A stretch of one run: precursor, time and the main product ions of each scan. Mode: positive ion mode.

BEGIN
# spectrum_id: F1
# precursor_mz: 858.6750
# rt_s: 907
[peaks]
411.190;8
441.287;2
552.455;3
569.443;3
716.487;2
797.544;2
818.979;5
858.676;100
END

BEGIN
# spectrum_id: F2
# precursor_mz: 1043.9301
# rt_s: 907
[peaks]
533.458;100
534.453;18
534.496;5
731.167;4
901.519;3
976.924;4
END

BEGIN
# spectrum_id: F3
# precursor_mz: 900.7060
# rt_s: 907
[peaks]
434.304;9
623.495;9
671.064;8
772.952;8
775.961;11
812.661;8
856.843;11
900.697;100
END

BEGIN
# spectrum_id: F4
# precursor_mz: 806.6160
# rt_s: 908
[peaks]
159.132;34
238.178;100
391.102;38
508.334;34
537.367;72
541.423;34
550.380;38
561.107;38
617.467;36
679.457;53
756.554;57
761.048;38
772.237;51
END

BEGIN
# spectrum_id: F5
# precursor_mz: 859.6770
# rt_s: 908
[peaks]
199.112;7
239.140;5
257.083;5
382.699;7
433.310;7
580.642;7
588.568;15
594.069;5
601.705;6
625.336;12
633.430;7
675.409;6
759.447;6
826.112;6
831.531;11
859.673;100
END

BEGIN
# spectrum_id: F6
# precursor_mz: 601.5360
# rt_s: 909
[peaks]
104.107;35
127.142;21
317.100;31
351.140;28
361.232;28
365.129;24
403.213;34
415.265;33
439.350;27
514.188;23
519.062;24
555.235;24
561.444;21
562.371;100
572.335;24
583.476;33
585.333;30
END

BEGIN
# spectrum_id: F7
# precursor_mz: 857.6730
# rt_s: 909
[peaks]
56.067;3
151.143;3
201.133;4
207.211;3
292.182;5
333.235;3
356.292;3
558.424;3
586.381;4
730.569;3
746.145;3
777.598;3
800.684;4
811.533;3
857.666;100
END

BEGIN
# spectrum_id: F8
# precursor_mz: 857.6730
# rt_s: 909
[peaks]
191.131;6
228.157;4
341.154;8
349.199;5
587.453;6
647.939;4
651.352;7
661.255;4
699.165;3
775.056;3
817.499;5
818.422;3
857.661;100
END

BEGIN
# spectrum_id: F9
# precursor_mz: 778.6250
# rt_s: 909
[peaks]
273.087;19
345.020;14
352.885;16
357.145;20
451.269;16
521.359;15
530.681;19
551.333;16
551.492;19
574.523;23
579.432;29
596.767;37
598.465;16
652.842;30
688.492;19
693.501;14
696.936;16
696.961;19
730.174;15
732.601;14
738.387;26
771.887;21
778.634;100
END

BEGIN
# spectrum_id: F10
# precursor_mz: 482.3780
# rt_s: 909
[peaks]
133.062;6
146.999;7
283.172;6
315.147;6
321.161;7
355.911;6
441.282;22
441.297;100
441.317;23
442.301;6
443.301;11
482.379;6
END

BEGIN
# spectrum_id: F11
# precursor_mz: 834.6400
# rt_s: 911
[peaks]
133.090;42
152.111;60
252.188;50
259.125;40
283.269;60
359.824;40
403.097;42
551.376;100
648.594;83
667.490;54
710.201;65
751.536;77
751.556;58
752.972;79
790.518;37
813.497;48
END

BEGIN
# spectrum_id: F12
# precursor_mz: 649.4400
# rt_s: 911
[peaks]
163.004;64
177.056;100
198.189;94
245.108;50
343.220;97
429.086;67
562.964;58
565.439;56
609.496;53
614.537;58
END

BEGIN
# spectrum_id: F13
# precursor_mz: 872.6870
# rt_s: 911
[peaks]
127.083;5
191.044;9
221.088;10
345.113;6
520.171;5
542.978;6
587.269;25
616.466;5
781.773;24
816.482;6
872.686;100
END

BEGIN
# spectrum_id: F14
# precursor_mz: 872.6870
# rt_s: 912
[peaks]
115.073;40
469.790;47
482.967;51
560.419;62
617.447;42
679.030;40
774.517;56
788.617;53
810.585;40
826.625;40
828.492;100
END

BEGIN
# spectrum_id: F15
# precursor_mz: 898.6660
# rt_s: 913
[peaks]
311.927;15
477.166;23
576.377;15
613.354;28
629.110;15
658.520;30
724.496;16
813.582;15
814.500;21
822.658;20
872.508;17
881.721;18
898.657;100
END

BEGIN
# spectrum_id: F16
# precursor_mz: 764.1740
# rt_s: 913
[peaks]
231.953;30
283.066;40
332.993;40
349.101;30
401.112;37
409.774;100
439.267;30
522.391;30
527.312;40
536.360;37
537.496;75
647.427;32
691.498;30
696.546;40
721.495;53
722.949;42
728.556;33
750.149;30
END

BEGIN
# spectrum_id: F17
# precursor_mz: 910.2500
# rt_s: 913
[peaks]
221.089;39
247.164;21
251.968;25
297.112;29
357.062;24
357.078;100
370.306;46
372.113;23
374.095;29
402.219;21
429.079;29
431.073;21
431.098;70
433.090;85
434.086;29
435.191;60
487.336;29
493.031;21
634.799;29
640.331;25
653.278;29
820.687;24
847.611;46
877.172;29
END

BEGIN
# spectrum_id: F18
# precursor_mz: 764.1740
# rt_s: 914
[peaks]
125.132;5
224.080;5
317.334;5
416.027;11
465.894;5
491.366;6
507.107;6
509.386;5
523.094;6
563.091;6
606.446;6
682.994;7
699.444;5
764.180;100
END

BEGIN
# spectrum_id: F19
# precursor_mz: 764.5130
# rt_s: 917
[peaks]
284.051;4
560.364;6
595.500;7
673.474;8
701.677;5
704.171;4
716.436;4
720.581;5
745.680;5
747.512;5
764.521;100
END

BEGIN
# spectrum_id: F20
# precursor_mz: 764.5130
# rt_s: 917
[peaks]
224.198;11
255.111;8
402.163;6
526.123;7
530.981;7
537.137;6
553.929;5
685.575;7
717.686;7
721.890;5
730.623;15
764.510;100
END

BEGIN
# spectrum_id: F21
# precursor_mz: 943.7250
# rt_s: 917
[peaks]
206.173;10
273.178;6
337.156;5
419.330;5
435.128;9
537.263;8
628.252;8
631.436;6
663.565;8
682.809;6
775.491;5
820.554;10
872.611;10
909.737;6
930.078;6
943.717;100
END

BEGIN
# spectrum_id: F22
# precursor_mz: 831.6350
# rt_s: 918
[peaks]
321.243;2
337.141;3
386.185;2
393.168;2
421.324;2
545.154;2
602.811;2
623.785;2
627.679;2
641.479;4
659.427;2
697.199;2
736.489;2
746.653;2
747.530;2
816.380;2
831.639;100
END

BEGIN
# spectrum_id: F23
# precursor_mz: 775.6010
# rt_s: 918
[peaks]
133.985;65
221.042;65
342.688;61
354.916;65
517.332;58
643.524;84
670.816;74
704.146;77
713.632;100
750.718;74
760.813;68
END

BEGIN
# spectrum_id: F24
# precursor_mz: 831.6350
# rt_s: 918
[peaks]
148.045;1
214.148;2
294.137;2
305.176;1
318.187;2
533.373;1
620.302;2
643.634;1
770.813;3
785.520;4
789.029;2
789.980;2
827.178;1
831.634;100
END

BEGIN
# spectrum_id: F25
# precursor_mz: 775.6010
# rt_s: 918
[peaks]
179.111;4
242.051;4
265.190;3
288.013;4
511.991;13
521.249;3
558.853;4
582.385;3
613.513;3
690.609;4
712.633;4
730.413;3
731.574;3
732.584;3
756.724;10
775.610;100
END

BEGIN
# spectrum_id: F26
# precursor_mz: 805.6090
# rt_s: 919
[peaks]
196.130;4
238.186;5
347.191;17
435.388;5
447.343;4
531.362;7
547.365;5
550.470;8
619.396;4
648.105;9
688.482;5
721.589;4
731.579;5
759.561;4
790.430;5
805.615;100
END

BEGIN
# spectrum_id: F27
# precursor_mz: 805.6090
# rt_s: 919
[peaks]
343.270;44
370.320;51
389.020;40
534.392;35
550.471;54
569.473;40
584.378;100
595.984;33
605.381;37
618.442;37
635.655;35
663.452;35
720.531;47
721.565;79
743.598;44
760.584;77
END

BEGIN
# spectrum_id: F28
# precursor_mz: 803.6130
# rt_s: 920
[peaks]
183.175;37
289.210;43
312.274;54
382.759;32
533.396;100
533.406;36
547.403;41
585.591;34
615.499;36
711.795;36
719.530;37
741.518;71
741.546;41
747.520;34
767.521;41
783.517;37
END

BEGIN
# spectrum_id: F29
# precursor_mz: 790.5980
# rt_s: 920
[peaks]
175.100;63
233.910;33
246.077;31
438.288;100
500.538;29
517.126;25
561.844;37
616.510;28
627.729;25
644.901;24
702.020;37
END

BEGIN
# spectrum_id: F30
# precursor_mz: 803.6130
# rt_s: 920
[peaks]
113.125;44
216.923;37
263.094;81
283.121;38
302.217;37
419.170;37
594.260;100
662.551;46
719.526;40
719.560;37
720.543;46
722.963;38
733.574;46
750.827;46
755.566;54
END

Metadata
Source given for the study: cover crops
Preparation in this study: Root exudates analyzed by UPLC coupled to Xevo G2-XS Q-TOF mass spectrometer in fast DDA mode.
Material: root exudate
Study: CoverCrop RootExudates LCMS/MS DDA
Repository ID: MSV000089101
